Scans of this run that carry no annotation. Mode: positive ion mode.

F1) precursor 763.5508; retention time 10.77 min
strong (>30%): 184.073 591.538
medium (5-30%): 164.008 239.237 592.535 621.484 625.523 626.519 627.536 760.588 761.588
weak (<5%): 185.075 339.289 353.298 591.444 593.535 719.465 759.604

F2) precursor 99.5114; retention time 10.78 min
strong (>30%): 79.000 88.004 93.002 97.007
medium (5-30%): 77.999 89.005

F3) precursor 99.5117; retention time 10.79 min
strong (>30%): 79.060 88.001 88.997 97.008 98.007
medium (5-30%): 97.991

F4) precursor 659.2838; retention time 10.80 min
strong (>30%): 659.288
medium (5-30%): 89.058 229.190 244.170 373.687 380.063 388.290 411.019 427.132 437.996 460.737 488.210 541.880 563.502 564.509 583.251 639.303 657.230

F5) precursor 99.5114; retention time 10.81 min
strong (>30%): 88.003 89.002 97.010
medium (5-30%): 88.865 98.003

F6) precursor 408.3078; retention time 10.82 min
strong (>30%): 221.174 250.174
medium (5-30%): 81.018 94.026 95.082 135.121 136.072 152.067 164.099 166.998 178.117 184.077 206.155 266.171 267.171 337.214 366.278 406.160

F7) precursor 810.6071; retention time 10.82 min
strong (>30%): 184.072
medium (5-30%): 185.077 807.525 807.565 808.582 810.604
weak (<5%): 125.000 186.078 195.001 623.509 626.521 806.564 808.515

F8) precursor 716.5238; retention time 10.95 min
strong (>30%): 184.072 575.503 576.504 716.523
medium (5-30%): 185.073 265.252 308.291 577.516 578.523
weak (<5%): 124.998 135.114 219.214 237.220 280.267 281.267 339.286 575.424 577.471

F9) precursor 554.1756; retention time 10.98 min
strong (>30%): 223.063 225.041 299.060 355.068 371.102
medium (5-30%): 207.032 224.065 266.997 281.049 285.006 286.002 297.080 300.064 356.067 357.065 371.046 372.100 373.100

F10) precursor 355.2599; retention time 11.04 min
strong (>30%): 353.285 355.257
medium (5-30%): 83.082 233.096 259.204 297.151 331.311 353.244
weak (<5%): 132.088 178.156 184.072 221.110 291.265 313.290 332.314 349.313 353.131 353.188

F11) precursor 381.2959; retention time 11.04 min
strong (>30%): 189.005 198.999 339.183 357.192 359.189 381.296
medium (5-30%): 154.998 174.991 184.985 185.008 191.000 199.026 213.014 241.070 338.340 341.177 358.191 379.277

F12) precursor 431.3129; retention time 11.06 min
strong (>30%): 431.314
medium (5-30%): 86.103 88.028 164.987 184.072 186.991 213.008 243.065 263.091 274.046 283.110 283.255 299.812 326.289 359.127 365.168 369.294 395.305

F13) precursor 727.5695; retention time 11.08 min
strong (>30%): 184.072 668.498 725.555 727.567
medium (5-30%): 86.094 146.979 185.074 522.521 543.492 544.503 545.419 666.487 669.411 669.506 724.536 725.485
weak (<5%): 669.478 685.435

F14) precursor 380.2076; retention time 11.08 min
strong (>30%): 174.993 203.018 339.186 357.193
medium (5-30%): 131.003 157.016 158.030 189.007 199.026 205.029 337.153 339.226 340.180 341.179 358.192 359.194 359.235 360.193

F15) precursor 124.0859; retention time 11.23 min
strong (>30%): 124.085
medium (5-30%): 83.062 106.067
weak (<5%): 80.049

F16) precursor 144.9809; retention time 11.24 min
strong (>30%): 121.965 144.980
medium (5-30%): 131.962 134.977
weak (<5%): 113.026 117.974 118.974

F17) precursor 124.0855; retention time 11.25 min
strong (>30%): 124.085
weak (<5%): 80.049 83.058 116.972 121.008

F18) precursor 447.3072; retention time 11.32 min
strong (>30%): 447.311
medium (5-30%): 124.999 167.010 177.102 197.082 203.020 213.043 229.053 231.038 240.244 244.072 287.058 320.044 329.656 337.272 424.212 445.309 445.377

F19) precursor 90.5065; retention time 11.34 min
strong (>30%): 78.997 88.000
medium (5-30%): 83.994

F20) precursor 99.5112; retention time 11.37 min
strong (>30%): 88.004 97.008 99.509
medium (5-30%): 87.000 90.507

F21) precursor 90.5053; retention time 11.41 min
strong (>30%): 88.006
medium (5-30%): 78.997 79.016

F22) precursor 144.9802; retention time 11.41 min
strong (>30%): 121.965 131.960 144.979
medium (5-30%): 85.041 117.986 127.977 135.962

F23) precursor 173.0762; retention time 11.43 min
strong (>30%): 173.080
medium (5-30%): 116.972 130.063 130.944 133.934 134.978 169.956
weak (<5%): 158.065

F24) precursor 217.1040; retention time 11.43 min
strong (>30%): 217.104
medium (5-30%): 115.956 133.076 133.931 151.932 155.912 175.060 199.093

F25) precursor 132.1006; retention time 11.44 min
strong (>30%): 86.097 100.015 111.019 112.016 132.100
medium (5-30%): 87.103 88.004 101.010 120.009 121.964

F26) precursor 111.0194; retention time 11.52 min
strong (>30%): 78.995 88.004 97.008 100.009
medium (5-30%): 78.001 83.994 89.003 91.007 97.997 98.014 99.004 101.014 109.014

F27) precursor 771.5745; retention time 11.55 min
strong (>30%): 184.072
medium (5-30%): 385.272 627.524 771.575
weak (<5%): 124.998 185.074 386.276 390.272 628.531 629.544 768.565 769.603

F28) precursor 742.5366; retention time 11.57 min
strong (>30%): 184.072 601.519 602.522 742.540
medium (5-30%): 603.530 604.536
weak (<5%): 123.116 124.998 135.117 161.137 185.076 263.233 265.254 306.278 337.271 339.289 599.501 600.519

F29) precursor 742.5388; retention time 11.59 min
strong (>30%): 184.073 601.520 602.522 742.539
medium (5-30%): 603.531
weak (<5%): 133.098 263.232 265.253 306.281 308.296 337.270 339.287 604.548 739.510 740.518

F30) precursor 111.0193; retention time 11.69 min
strong (>30%): 88.003 97.009
medium (5-30%): 78.997 87.933 89.002 97.062 97.997 99.086 102.956 109.019
weak (<5%): 88.035

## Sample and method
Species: Mus musculus
MS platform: Bruker impact HD (Q-TOF)
Preparation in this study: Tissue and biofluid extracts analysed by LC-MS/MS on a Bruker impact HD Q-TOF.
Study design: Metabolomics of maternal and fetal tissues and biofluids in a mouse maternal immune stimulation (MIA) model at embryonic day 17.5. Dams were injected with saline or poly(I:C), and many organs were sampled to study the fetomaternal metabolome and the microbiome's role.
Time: embryonic day 17.5
Dataset: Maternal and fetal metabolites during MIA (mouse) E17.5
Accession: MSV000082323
